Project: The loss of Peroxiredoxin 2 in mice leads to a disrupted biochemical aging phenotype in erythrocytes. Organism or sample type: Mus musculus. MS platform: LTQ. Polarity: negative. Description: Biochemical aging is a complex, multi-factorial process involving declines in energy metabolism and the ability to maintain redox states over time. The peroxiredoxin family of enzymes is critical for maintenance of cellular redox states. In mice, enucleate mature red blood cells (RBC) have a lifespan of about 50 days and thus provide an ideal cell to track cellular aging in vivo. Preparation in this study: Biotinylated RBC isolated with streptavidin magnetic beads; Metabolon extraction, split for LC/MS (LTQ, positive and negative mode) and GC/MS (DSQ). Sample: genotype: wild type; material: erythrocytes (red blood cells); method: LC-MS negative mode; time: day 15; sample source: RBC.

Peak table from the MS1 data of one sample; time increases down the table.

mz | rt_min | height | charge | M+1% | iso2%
265.2 | 4.68 | 3.0e3 | - | - | -
436.8 | 4.68 | 1.9e3 | - | - | -
438.7 | 4.68 | 1.6e3 | - | - | -
443.3 | 4.68 | 1.4e3 | - | - | -
389.0 | 4.68 | 1.2e3 | - | - | -
416.0 | 4.68 | 1.2e3 | - | - | -
368.1 | 4.68 | 1.1e3 | - | - | -
370.9 | 4.68 | 1.1e3 | - | - | -
520.3 | 4.68 | 1.1e3 | - | - | -
218.4 | 4.68 | 1.1e3 | - | - | -
385.1 | 4.68 | 1.1e3 | - | - | -
449.7 | 4.68 | 1.0e3 | - | - | -
517.3 | 4.68 | 9.4e2 | - | - | -
355.1 | 4.69 | 1.8e3 | - | - | -
287.2 | 4.69 | 1.5e3 | - | - | -
419.6 | 4.69 | 1.2e3 | - | - | -
697.2 | 4.69 | 1.1e3 | - | - | -
480.8 | 4.69 | 1.1e3 | - | - | -
483.6 | 4.69 | 9.7e2 | - | - | -
402.8 | 4.69 | 9.6e2 | - | - | -
562.0 | 4.69 | 9.4e2 | - | - | -
289.0 | 4.69 | 6.0e3 | 1 | 22 | -
345.0 | 4.69 | 1.7e3 | - | - | -
445.1 | 4.69 | 1.4e3 | - | - | -
378.4 | 4.69 | 1.3e3 | - | - | -
361.0 | 4.69 | 1.2e3 | - | - | -
304.9 | 4.69 | 1.1e3 | - | - | -
476.5 | 4.69 | 1.1e3 | - | - | -
425.1 | 4.69 | 1.0e3 | - | - | -
441.4 | 4.69 | 9.9e2 | - | - | -
379.0 | 4.70 | 1.4e3 | - | - | -
462.5 | 4.70 | 1.4e3 | 1 | 33 | -
413.8 | 4.70 | 1.1e3 | - | - | -
247.0 | 4.70 | 1.1e3 | - | - | -
363.0 | 4.70 | 1.0e3 | - | - | -
491.4 | 4.70 | 1.0e3 | - | - | -
418.4 | 4.71 | 5.4e3 | - | - | -
474.1 | 4.71 | 1.3e3 | - | - | -
544.4 | 4.71 | 1.1e3 | - | - | -
614.5 | 4.71 | 1.1e3 | - | - | -
554.5 | 4.71 | 1.0e3 | - | - | -
644.2 | 4.71 | 1.0e3 | - | - | -
393.7 | 4.71 | 1.0e3 | - | - | -
524.2 | 4.72 | 4.8e3 | 1 | 26 | 21
375.0 | 4.72 | 4.5e3 | - | - | -
484.6 | 4.72 | 2.4e3 | - | - | -
596.1 | 4.72 | 1.3e3 | - | - | -
342.2 | 4.72 | 1.3e3 | - | - | -
340.4 | 4.72 | 1.1e3 | - | - | -
192.1 | 4.72 | 3.0e3 | - | - | -
504.1 | 4.72 | 2.2e3 | - | - | -
433.0 | 4.72 | 1.5e3 | - | - | -
260.4 | 4.72 | 1.3e3 | - | - | -
404.5 | 4.72 | 1.2e3 | - | - | -
458.6 | 4.72 | 1.1e3 | - | - | -
350.0 | 4.72 | 1.1e3 | - | - | -
506.4 | 4.72 | 9.9e2 | - | - | -
348.7 | 4.73 | 1.5e3 | - | - | -
449.5 | 4.73 | 1.5e3 | - | - | -
522.8 | 4.73 | 1.3e3 | - | - | -
572.6 | 4.73 | 1.3e3 | 1 | 42 | -
387.7 | 4.73 | 1.3e3 | - | - | -
520.6 | 4.73 | 1.2e3 | - | - | -
453.9 | 4.73 | 1.1e3 | - | - | -
582.7 | 4.73 | 1.1e3 | - | - | -
466.7 | 4.73 | 1.0e3 | - | - | -
642.5 | 4.73 | 9.6e2 | - | - | -
586.7 | 4.74 | 1.2e3 | - | - | -
545.8 | 4.74 | 1.2e3 | - | - | -
527.8 | 4.74 | 1.1e3 | - | - | -
321.5 | 4.74 | 1.1e3 | - | - | -
602.1 | 4.74 | 1.0e3 | - | - | -
359.9 | 4.74 | 9.3e2 | - | - | -
271.2 | 4.75 | 2.6e3 | - | - | -
272.3 | 4.75 | 2.1e3 | - | - | -
542.0 | 4.75 | 1.9e3 | - | - | -
608.1 | 4.75 | 1.3e3 | - | - | -
385.5 | 4.75 | 1.0e3 | - | - | -
389.6 | 4.75 | 1.0e3 | - | - | -
591.4 | 4.75 | 9.8e2 | - | - | -
350.6 | 4.75 | 2.1e3 | - | - | -
542.3 | 4.75 | 1.9e3 | - | - | -
327.1 | 4.75 | 1.9e3 | - | - | -
348.1 | 4.75 | 1.6e3 | - | - | -
355.1 | 4.75 | 1.5e3 | - | - | -
437.0 | 4.75 | 1.5e3 | - | - | -
564.1 | 4.75 | 1.3e3 | - | - | -
303.6 | 4.75 | 1.3e3 | - | - | -
640.8 | 4.75 | 1.0e3 | - | - | -
534.9 | 4.75 | 9.7e2 | - | - | -
272.8 | 4.76 | 2.4e3 | - | - | -
688.6 | 4.76 | 1.1e3 | - | - | -
381.4 | 4.76 | 1.0e3 | - | - | -
486.4 | 4.76 | 9.5e2 | - | - | -
552.0 | 4.76 | 9.4e2 | - | - | -
592.1 | 4.77 | 2.0e3 | - | - | -
326.6 | 4.77 | 1.9e3 | - | - | -
358.8 | 4.77 | 1.5e3 | - | - | -
451.7 | 4.77 | 1.3e3 | - | - | -
414.5 | 4.77 | 1.3e3 | - | - | -
614.0 | 4.77 | 1.1e3 | - | - | -
594.1 | 4.77 | 1.0e3 | - | - | -
363.5 | 4.77 | 9.5e2 | - | - | -
438.9 | 4.77 | 9.4e2 | - | - | -
440.5 | 4.78 | 4.4e3 | - | - | -
417.8 | 4.78 | 3.6e3 | - | - | -
273.2 | 4.78 | 1.7e3 | - | - | -
533.1 | 4.78 | 1.5e3 | - | - | -
460.4 | 4.78 | 1.4e3 | - | - | -
568.5 | 4.78 | 1.2e3 | - | - | -
498.7 | 4.78 | 1.2e3 | - | - | -
433.5 | 4.78 | 1.0e3 | - | - | -
411.4 | 4.78 | 9.9e2 | - | - | -
417.1 | 4.78 | 2.1e3 | - | - | -
310.3 | 4.78 | 1.9e3 | - | - | -
365.6 | 4.78 | 1.8e3 | - | - | -
226.2 | 4.78 | 1.6e3 | - | - | -
394.9 | 4.78 | 1.4e3 | - | - | -
434.4 | 4.78 | 1.3e3 | - | - | -
540.7 | 4.78 | 1.3e3 | - | - | -
441.9 | 4.78 | 1.2e3 | - | - | -
479.5 | 4.78 | 1.2e3 | - | - | -
384.8 | 4.78 | 1.1e3 | - | - | -
628.7 | 4.78 | 1.1e3 | - | - | -
464.2 | 4.78 | 1.0e3 | - | - | -
664.4 | 4.78 | 1.0e3 | - | - | -
412.2 | 4.78 | 9.7e2 | - | - | -
400.9 | 4.79 | 2.7e3 | - | - | -
456.7 | 4.79 | 1.9e3 | - | - | -
438.2 | 4.79 | 1.6e3 | - | - | -
678.2 | 4.79 | 1.5e3 | 1 | 50 | -
309.2 | 4.79 | 1.3e3 | - | - | -
434.9 | 4.79 | 1.3e3 | - | - | -
496.4 | 4.79 | 1.0e3 | - | - | -
540.1 | 4.79 | 9.7e2 | - | - | -
469.4 | 4.79 | 9.6e2 | - | - | -
334.6 | 4.80 | 6.9e3 | - | - | -
502.3 | 4.80 | 2.4e3 | - | - | -
378.9 | 4.80 | 1.3e3 | - | - | -
296.2 | 4.80 | 1.2e3 | - | - | -
613.5 | 4.80 | 1.2e3 | - | - | -
388.6 | 4.80 | 1.0e3 | - | - | -
489.8 | 4.80 | 9.7e2 | - | - | -
471.4 | 4.80 | 9.5e2 | - | - | -
244.2 | 4.81 | 2.6e3 | - | - | -
436.6 | 4.81 | 1.9e3 | - | - | -
434.0 | 4.81 | 1.5e3 | - | - | -
547.1 | 4.81 | 1.3e3 | - | - | -
558.3 | 4.81 | 1.1e3 | - | - | -
292.2 | 4.81 | 1.0e3 | - | - | -
391.5 | 4.81 | 9.8e2 | - | - | -
859.0 | 4.82 | 2.8e3 | - | - | -
207.1 | 4.82 | 2.2e3 | - | - | -
392.3 | 4.82 | 2.1e3 | - | - | -
429.6 | 4.82 | 1.8e3 | - | - | -
476.3 | 4.82 | 1.5e3 | - | - | -
328.2 | 4.82 | 1.4e3 | - | - | -
584.1 | 4.82 | 1.4e3 | - | - | -
685.3 | 4.82 | 1.3e3 | - | - | -
556.4 | 4.82 | 1.2e3 | - | - | -
359.2 | 4.82 | 1.2e3 | - | - | -
615.3 | 4.82 | 1.1e3 | - | - | -
428.8 | 4.82 | 1.1e3 | - | - | -
480.5 | 4.82 | 1.0e3 | - | - | -
506.0 | 4.82 | 9.6e2 | - | - | -
312.4 | 4.82 | 7.1e3 | - | - | -
441.4 | 4.82 | 4.4e3 | 1 | 36 | -
443.6 | 4.82 | 2.3e3 | - | - | -
345.1 | 4.82 | 1.9e3 | - | - | -
325.0 | 4.82 | 1.8e3 | - | - | -
383.2 | 4.82 | 1.3e3 | - | - | -
427.2 | 4.82 | 1.1e3 | - | - | -
477.4 | 4.82 | 1.0e3 | - | - | -
873.0 | 4.82 | 9.5e2 | - | - | -
575.6 | 4.82 | 9.3e2 | - | - | -
379.9 | 4.83 | 6.9e3 | 1 | 28 | -
454.4 | 4.83 | 2.2e3 | - | - | -
332.5 | 4.83 | 2.0e3 | - | - | -
353.5 | 4.83 | 1.5e3 | - | - | -
263.2 | 4.83 | 1.5e3 | - | - | -
447.0 | 4.83 | 1.4e3 | - | - | -
394.7 | 4.83 | 1.3e3 | - | - | -
384.0 | 4.83 | 1.2e3 | - | - | -
356.7 | 4.84 | 4.8e3 | - | - | -
242.4 | 4.84 | 3.6e3 | - | - | -
371.2 | 4.84 | 1.4e3 | - | - | -
403.5 | 4.84 | 1.1e3 | - | - | -
264.7 | 4.85 | 2.5e3 | - | - | -
407.7 | 4.85 | 2.0e3 | - | - | -
595.7 | 4.85 | 1.6e3 | - | - | -
524.7 | 4.85 | 1.5e3 | - | - | -
670.9 | 4.85 | 1.4e3 | - | - | -
860.0 | 4.85 | 1.4e3 | 1 | 51 | -
527.5 | 4.85 | 1.3e3 | - | - | -
475.6 | 4.85 | 1.3e3 | - | - | -
447.9 | 4.85 | 1.3e3 | - | - | -
497.8 | 4.85 | 1.2e3 | - | - | -
606.5 | 4.85 | 1.1e3 | - | - | -
375.6 | 4.85 | 1.1e3 | - | - | -
485.9 | 4.85 | 1.0e3 | - | - | -
831.9 | 4.85 | 9.6e2 | - | - | -
680.3 | 4.85 | 9.4e2 | - | - | -
265.3 | 4.85 | 3.3e3 | - | - | -
387.4 | 4.85 | 1.8e3 | - | - | -
500.1 | 4.85 | 1.5e3 | - | - | -
523.8 | 4.85 | 1.4e3 | - | - | -
409.4 | 4.85 | 1.4e3 | - | - | -
260.1 | 4.85 | 1.2e3 | - | - | -
361.9 | 4.85 | 1.1e3 | - | - | -
643.4 | 4.85 | 1.1e3 | - | - | -
636.7 | 4.85 | 9.3e2 | - | - | -
266.4 | 4.86 | 5.2e3 | - | - | -
370.6 | 4.86 | 2.3e3 | - | - | -
672.0 | 4.86 | 1.2e3 | - | - | -
543.3 | 4.86 | 1.1e3 | - | - | -
520.3 | 4.86 | 1.1e3 | - | - | -
371.7 | 4.86 | 1.1e3 | - | - | -
471.7 | 4.86 | 1.0e3 | - | - | -
110.3 | 4.86 | 1.0e3 | - | - | -
351.6 | 4.86 | 9.9e2 | - | - | -
238.1 | 4.87 | 5.4e3 | - | - | -
287.3 | 4.87 | 1.6e3 | - | - | -
308.5 | 4.87 | 1.6e3 | - | - | -
708.0 | 4.87 | 1.2e3 | - | - | -
370.3 | 4.87 | 1.1e3 | - | - | -
491.5 | 4.87 | 9.4e2 | - | - | -
345.5 | 4.88 | 1.2e4 | 1 | 22 | -
344.5 | 4.88 | 8.3e3 | - | - | -
343.5 | 4.88 | 8.1e3 | - | - | -
342.4 | 4.88 | 5.3e3 | - | - | -
341.4 | 4.88 | 3.1e3 | - | - | -
336.5 | 4.88 | 1.9e3 | - | - | -
339.4 | 4.88 | 1.8e3 | - | - | -
310.5 | 4.88 | 1.4e3 | - | - | -
477.8 | 4.88 | 1.4e3 | - | - | -
670.1 | 4.88 | 1.2e3 | - | - | -
366.1 | 4.88 | 9.4e2 | - | - | -
489.5 | 4.88 | 9.4e2 | - | - | -
574.2 | 4.88 | 9.4e2 | - | - | -
418.1 | 4.88 | 4.2e3 | - | - | -
335.2 | 4.88 | 3.2e3 | - | - | -
329.4 | 4.88 | 2.5e3 | - | - | -
572.2 | 4.88 | 1.9e3 | - | - | -
340.5 | 4.88 | 1.7e3 | - | - | -
324.5 | 4.88 | 1.5e3 | - | - | -
405.3 | 4.88 | 1.2e3 | - | - | -
476.1 | 4.88 | 1.1e3 | - | - | -
508.3 | 4.88 | 1.1e3 | - | - | -
559.4 | 4.88 | 1.0e3 | - | - | -
568.4 | 4.88 | 9.4e2 | - | - | -
332.3 | 4.89 | 1.9e3 | - | - | -
338.3 | 4.89 | 1.7e3 | - | - | -
350.3 | 4.89 | 1.6e3 | - | - | -
439.8 | 4.89 | 1.4e3 | - | - | -
386.5 | 4.89 | 1.4e3 | - | - | -
432.9 | 4.89 | 1.4e3 | - | - | -
412.8 | 4.89 | 1.3e3 | 1 | 41 | -
323.3 | 4.89 | 1.2e3 | - | - | -
339.2 | 4.89 | 1.2e3 | - | - | -
538.5 | 4.89 | 1.1e3 | - | - | -
596.1 | 4.89 | 1.1e3 | - | - | -
443.0 | 4.89 | 1.0e3 | - | - | -
576.5 | 4.89 | 1.0e3 | - | - | -
432.1 | 4.89 | 1.0e3 | - | - | -
309.9 | 4.89 | 9.8e2 | - | - | -
516.2 | 4.90 | 3.5e3 | 1 | 55 | -
524.3 | 4.90 | 2.4e3 | - | - | -
449.7 | 4.90 | 1.5e3 | - | - | -
519.6 | 4.90 | 1.0e3 | - | - | -
242.7 | 4.91 | 7.0e3 | - | - | -
228.2 | 4.91 | 4.8e3 | - | - | -
542.3 | 4.91 | 2.6e3 | - | - | -
352.3 | 4.91 | 2.3e3 | - | - | -
392.7 | 4.91 | 1.9e3 | - | - | -
564.6 | 4.91 | 1.1e3 | - | - | -
326.4 | 4.91 | 2.7e3 | - | - | -
483.9 | 4.91 | 1.1e3 | - | - | -
427.7 | 4.91 | 1.0e3 | - | - | -
217.1 | 4.92 | 3.4e3 | - | - | -
367.6 | 4.92 | 3.1e3 | - | - | -
426.2 | 4.92 | 2.3e3 | - | - | -
202.2 | 4.92 | 2.2e3 | - | - | -
460.7 | 4.92 | 2.0e3 | - | - | -
321.6 | 4.92 | 1.8e3 | - | - | -
749.3 | 4.92 | 1.8e3 | 1 | 57 | -
395.9 | 4.92 | 1.7e3 | - | - | -
678.1 | 4.92 | 1.7e3 | - | - | -
518.4 | 4.92 | 1.4e3 | - | - | -
467.4 | 4.92 | 1.4e3 | - | - | -
552.5 | 4.92 | 1.2e3 | - | - | -
580.6 | 4.92 | 1.1e3 | - | - | -
416.1 | 4.93 | 5.1e3 | - | - | -
342.4 | 4.93 | 5.1e3 | - | - | -
686.3 | 4.93 | 3.7e3 | - | - | -
268.3 | 4.93 | 3.7e3 | - | - | -
621.3 | 4.93 | 3.4e3 | - | - | -
463.9 | 4.93 | 3.4e3 | - | - | -
392.1 | 4.93 | 3.1e3 | - | - | -
465.0 | 4.93 | 2.9e3 | - | - | -
539.6 | 4.93 | 2.7e3 | - | - | -
679.1 | 4.93 | 2.6e3 | - | - | -
240.2 | 4.93 | 2.4e3 | - | - | -
374.1 | 4.93 | 2.4e3 | - | - | -
499.6 | 4.93 | 2.4e3 | - | - | -
302.4 | 4.93 | 2.3e3 | - | - | -
248.0 | 4.93 | 2.2e3 | - | - | -
651.6 | 4.93 | 2.2e3 | - | - | -
560.3 | 4.93 | 2.0e3 | - | - | -
435.3 | 4.93 | 2.0e3 | - | - | -
625.6 | 4.93 | 1.5e3 | - | - | -
466.8 | 4.93 | 1.4e3 | - | - | -
262.3 | 4.93 | 1.3e3 | - | - | -
519.8 | 4.93 | 1.2e3 | - | - | -
578.9 | 4.93 | 1.2e3 | - | - | -
710.2 | 4.93 | 1.1e3 | - | - | -
512.3 | 4.93 | 9.7e2 | - | - | -
380.1 | 4.93 | 1.2e4 | - | - | -
251.9 | 4.93 | 1.2e4 | - | - | -
146.1 | 4.93 | 5.6e3 | - | - | -
685.3 | 4.93 | 4.6e3 | - | - | -
226.5 | 4.93 | 4.2e3 | - | - | -
210.0 | 4.93 | 4.0e3 | - | - | -
160.2 | 4.93 | 3.4e3 | - | - | -
509.2 | 4.93 | 3.0e3 | - | - | -
440.6 | 4.93 | 2.9e3 | - | - | -
378.8 | 4.93 | 2.8e3 | - | - | -
524.6 | 4.93 | 2.7e3 | - | - | -
337.3 | 4.93 | 2.6e3 | - | - | -
439.3 | 4.93 | 2.6e3 | - | - | -
502.5 | 4.93 | 2.6e3 | - | - | -
478.5 | 4.93 | 2.1e3 | - | - | -
510.1 | 4.93 | 2.0e3 | - | - | -
575.7 | 4.93 | 2.0e3 | - | - | -
280.3 | 4.93 | 1.9e3 | - | - | -
407.1 | 4.93 | 1.8e3 | - | - | -
140.3 | 4.93 | 1.8e3 | - | - | -
307.0 | 4.93 | 1.8e3 | - | - | -
468.1 | 4.93 | 1.6e3 | - | - | -
606.8 | 4.93 | 1.5e3 | - | - | -
438.0 | 4.93 | 1.2e3 | - | - | -
642.9 | 4.93 | 1.1e3 | - | - | -
623.5 | 4.93 | 9.8e2 | - | - | -
187.4 | 4.94 | 1.3e4 | - | - | -
617.7 | 4.94 | 6.2e3 | - | - | -
249.3 | 4.94 | 4.0e3 | - | - | -
446.7 | 4.94 | 3.9e3 | - | - | -
250.1 | 4.94 | 3.8e3 | - | - | -
419.3 | 4.94 | 3.2e3 | - | - | -
301.0 | 4.94 | 2.8e3 | - | - | -
476.4 | 4.94 | 2.5e3 | - | - | -
593.1 | 4.94 | 2.4e3 | - | - | -
504.0 | 4.94 | 2.3e3 | - | - | -
606.0 | 4.94 | 2.1e3 | - | - | -
707.3 | 4.94 | 1.9e3 | - | - | -
530.5 | 4.94 | 1.8e3 | - | - | -
388.6 | 4.94 | 1.6e3 | - | - | -
483.0 | 4.94 | 1.6e3 | - | - | -
431.4 | 4.94 | 1.5e3 | - | - | -
612.5 | 4.94 | 1.4e3 | - | - | -
408.8 | 4.94 | 9.8e2 | - | - | -
688.2 | 4.94 | 9.6e2 | - | - | -
312.3 | 4.95 | 8.6e3 | - | - | -
266.4 | 4.95 | 6.0e3 | - | - | -
376.3 | 4.95 | 5.8e3 | - | - | -
329.1 | 4.95 | 4.8e3 | - | - | -
341.1 | 4.95 | 4.2e3 | - | - | -
326.9 | 4.95 | 3.4e3 | - | - | -
286.7 | 4.95 | 3.4e3 | - | - | -
480.2 | 4.95 | 3.3e3 | - | - | -
206.2 | 4.95 | 2.8e3 | - | - | -
473.1 | 4.95 | 2.6e3 | - | - | -
563.5 | 4.95 | 2.2e3 | - | - | -
395.3 | 4.95 | 2.1e3 | - | - | -
110.2 | 4.95 | 1.6e3 | - | - | -
303.2 | 4.95 | 1.6e3 | - | - | -
627.8 | 4.95 | 1.2e3 | - | - | -
533.2 | 4.95 | 9.5e2 | - | - | -
418.6 | 4.95 | 3.7e3 | - | - | -
142.3 | 4.95 | 3.2e3 | - | - | -
442.3 | 4.95 | 2.7e3 | - | - | -
218.1 | 4.95 | 2.4e3 | - | - | -
482.3 | 4.95 | 1.9e3 | - | - | -
274.0 | 4.95 | 1.7e3 | - | - | -
861.5 | 4.95 | 1.3e3 | - | - | -
557.3 | 4.95 | 1.2e3 | - | - | -
468.9 | 4.95 | 1.2e3 | - | - | -
902.0 | 4.95 | 9.8e2 | - | - | -
276.1 | 4.95 | 9.3e2 | - | - | -
403.4 | 4.96 | 3.4e3 | - | - | -
556.0 | 4.96 | 2.3e3 | - | - | -
417.0 | 4.96 | 1.8e3 | - | - | -
204.1 | 4.96 | 1.3e3 | - | - | -
793.5 | 4.96 | 1.1e3 | - | - | -
390.1 | 4.96 | 9.3e2 | - | - | -
311.1 | 4.97 | 1.1e4 | - | - | -
360.2 | 4.97 | 3.6e3 | - | - | -
857.6 | 4.97 | 2.3e3 | - | - | -
358.3 | 4.97 | 1.6e3 | - | - | -
508.0 | 4.97 | 1.6e3 | - | - | -
427.0 | 4.97 | 1.4e3 | - | - | -
